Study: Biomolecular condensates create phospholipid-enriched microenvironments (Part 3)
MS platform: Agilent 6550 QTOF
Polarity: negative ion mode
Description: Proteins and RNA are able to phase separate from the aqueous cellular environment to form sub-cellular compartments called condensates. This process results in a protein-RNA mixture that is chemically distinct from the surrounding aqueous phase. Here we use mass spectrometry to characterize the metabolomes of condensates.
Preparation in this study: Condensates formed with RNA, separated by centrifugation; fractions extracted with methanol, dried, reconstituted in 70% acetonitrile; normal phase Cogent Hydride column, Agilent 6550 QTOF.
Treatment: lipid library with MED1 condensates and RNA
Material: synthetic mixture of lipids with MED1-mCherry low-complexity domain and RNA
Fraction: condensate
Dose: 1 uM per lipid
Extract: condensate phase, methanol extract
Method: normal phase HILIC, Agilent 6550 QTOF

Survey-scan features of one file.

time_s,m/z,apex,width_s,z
96,384.949,6.2e4,7,-
96,424.983,5.9e4,6,-
96,554.903,5.8e4,6,-
96,374.928,5.2e4,5,-
96,397.954,4.9e4,6,-
96,335.045,4.6e4,15,-
96,627.137,4.5e4,15,1
96,170.944,3.9e4,13,-
97,34.968,5.7e5,18,-
97,36.965,3.0e5,18,-
97,190.960,7.0e4,5,-
97,381.010,6.7e4,5,-
98,186.967,2.2e6,6,1
98,59.014,3.4e5,7,-
98,211.011,1.9e5,5,-
98,241.108,1.3e5,6,-
98,522.931,1.0e5,6,-
98,524.928,6.5e4,5,-
99,327.033,6.8e4,10,-
99,336.948,4.8e4,7,-
99,282.041,4.7e4,10,-
99,340.046,4.4e4,47,-
99,431.220,4.3e4,14,-
100,338.963,1.0e6,5,1
100,274.983,5.4e5,5,-
100,214.988,4.0e5,4,-
100,276.980,2.2e5,4,-
100,242.176,1.8e5,38,-
100,216.986,1.3e5,3,-
100,352.978,8.9e4,3,-
100,342.957,7.1e4,4,-
100,352.942,6.0e4,4,-
101,170.083,2.3e5,5,-
102,773.535,7.6e5,4,1
102,747.518,5.9e5,5,1
102,745.504,5.3e5,4,1
102,719.487,4.3e5,4,-
102,721.502,3.6e5,7,1
102,1065.625,1.4e5,4,1
102,1039.608,1.3e5,4,1
102,1037.593,1.0e5,4,-
102,691.415,9.2e4,7,-
102,1011.577,8.8e4,4,-
102,1013.592,7.9e4,5,-
103,291.086,2.4e7,47,1
103,305.099,1.1e5,35,-
103,247.094,1.0e5,24,-
103,273.073,7.7e4,27,-
103,391.226,5.7e4,4,-
104,290.099,5.7e4,33,-
104,215.067,5.2e4,51,-
104,289.278,5.1e4,8,-
104,233.078,4.0e4,50,-
109,571.165,1.8e5,7,1
109,863.255,6.3e4,6,-
112,330.919,2.0e5,10,1
112,312.909,2.0e5,10,1
112,258.921,1.2e5,9,-
112,198.955,5.5e4,14,-
112,276.932,5.0e4,10,-
112,311.912,4.5e4,22,-
112,329.922,4.3e4,11,-
113,165.020,9.9e4,14,-
113,286.912,8.3e4,20,-
113,232.925,5.1e4,19,-
113,288.909,4.6e4,20,-
114,336.899,7.9e4,20,-
114,212.930,4.3e4,19,-
115,208.935,1.5e6,18,-
115,210.932,5.7e5,20,-
115,209.935,1.5e5,19,-
115,172.958,8.5e4,19,-
117,202.961,6.4e4,13,-
117,351.049,5.8e4,21,-
117,369.059,4.1e4,21,-
118,326.031,3.1e5,24,-
118,154.966,1.6e5,15,-
118,138.020,1.3e5,21,-
118,233.155,7.7e4,31,-
118,130.958,6.9e4,20,-
118,417.072,5.6e4,30,-
118,288.014,5.2e4,19,-
118,282.041,4.7e4,27,-
119,182.022,7.6e4,15,-
120,211.932,5.5e4,20,-
121,345.150,4.6e4,53,-
122,344.998,6.6e4,165,-
122,344.163,5.2e4,71,-
122,168.983,4.2e4,23,-
126,278.153,5.9e4,38,-
130,691.399,6.4e4,51,-
132,352.213,5.8e4,43,-
136,92.928,2.1e5,54,-
141,94.925,1.4e5,55,-
143,110.976,2.1e5,23,-
144,80.965,3.9e5,20,-
144,388.190,6.4e4,41,1
144,431.220,4.5e4,54,-
149,571.166,1.8e5,13,1
149,447.134,1.2e5,13,1
149,152.003,5.5e4,15,-
150,498.170,1.3e5,17,-
150,129.014,7.4e4,18,-
151,773.535,6.0e5,15,1
151,747.518,4.8e5,15,1
151,721.503,3.6e5,15,1
151,745.503,2.2e5,15,1
151,127.017,2.0e5,18,-
151,719.487,1.8e5,15,1
151,335.048,1.2e5,14,1
151,759.518,7.0e4,14,1
152,733.502,8.4e4,15,1
152,276.137,5.0e4,4,-
153,34.968,3.0e5,21,-
154,36.965,1.6e5,21,-
154,311.154,1.0e5,5,-
155,497.168,4.9e5,17,-
155,483.151,9.6e4,18,1
155,499.167,6.0e4,19,-
156,571.289,3.1e5,13,1
156,809.521,7.4e4,14,1
156,511.183,4.8e4,17,-
157,343.995,4.6e5,122,-
157,519.149,1.0e5,14,1
158,91.040,4.9e5,15,-
158,163.025,1.4e5,15,-
158,226.041,6.4e4,17,-
159,403.066,2.3e5,8,1
159,192.052,1.9e5,11,-
159,215.033,8.7e4,8,-
159,182.980,8.4e4,14,-
159,173.055,6.0e4,11,-
159,198.975,4.0e4,14,-
160,166.985,1.2e5,14,-
160,94.981,5.7e4,15,-
160,184.996,5.3e4,7,-
160,387.070,5.1e4,4,-
161,264.952,3.4e5,8,-
161,1065.624,1.7e5,7,1
161,1039.608,1.5e5,7,1
161,188.982,1.5e5,8,-
161,1013.592,1.1e5,7,1
161,400.955,9.7e4,6,-
161,220.988,7.8e4,8,-
161,1037.592,6.4e4,6,-
161,171.043,5.9e4,13,-
161,1011.577,5.7e4,6,-
161,266.949,4.9e4,7,-
161,238.980,4.8e4,5,-
161,863.255,4.8e4,5,-
161,270.986,4.6e4,5,-
161,252.996,4.5e4,6,-
162,248.081,1.0e6,6,2
162,241.073,1.8e5,7,2
162,789.258,1.4e5,5,1
162,249.081,1.3e5,5,-
162,138.986,9.6e4,10,-
162,255.088,9.1e4,7,-
163,332.174,5.8e4,20,-
163,234.065,4.2e4,7,-
165,89.025,9.6e4,31,-
165,190.966,4.3e4,16,-
166,234.005,1.5e5,89,-
167,326.031,2.9e5,61,-
174,232.925,1.3e5,58,-
176,402.083,1.4e6,15,1
176,424.063,6.2e4,18,-
176,80.965,5.6e4,16,-
177,109.992,3.9e5,15,-
179,414.080,3.9e4,20,-
183,391.009,3.8e5,312,1
184,61.988,4.8e4,199,-
187,105.019,8.1e4,15,-
196,384.978,6.3e4,26,-
198,168.985,4.4e4,13,-
198,162.983,4.1e4,423,-
199,315.041,1.7e5,142,1
201,112.986,2.7e5,440,-
215,94.991,3.5e5,17,-
216,232.980,1.2e5,15,-
226,125.002,1.3e6,14,1
226,68.996,5.8e4,417,-
233,294.091,6.3e4,323,-
235,152.987,2.8e5,35,-
235,289.276,5.6e4,4,-
243,112.938,1.9e5,25,-
257,247.094,9.0e4,327,-
269,273.073,7.3e4,326,-
270,293.089,6.2e5,328,-
284,292.087,3.7e6,321,-
284,116.929,1.1e5,145,-
289,145.039,9.6e5,187,-
289,145.540,1.1e5,189,-
290,123.044,1.6e5,197,-
316,289.279,4.5e4,15,-
324,714.507,4.7e4,21,-
331,688.491,6.0e4,20,1
331,289.272,4.3e4,5,-
334,152.987,3.0e5,20,-
342,289.271,4.4e4,8,-
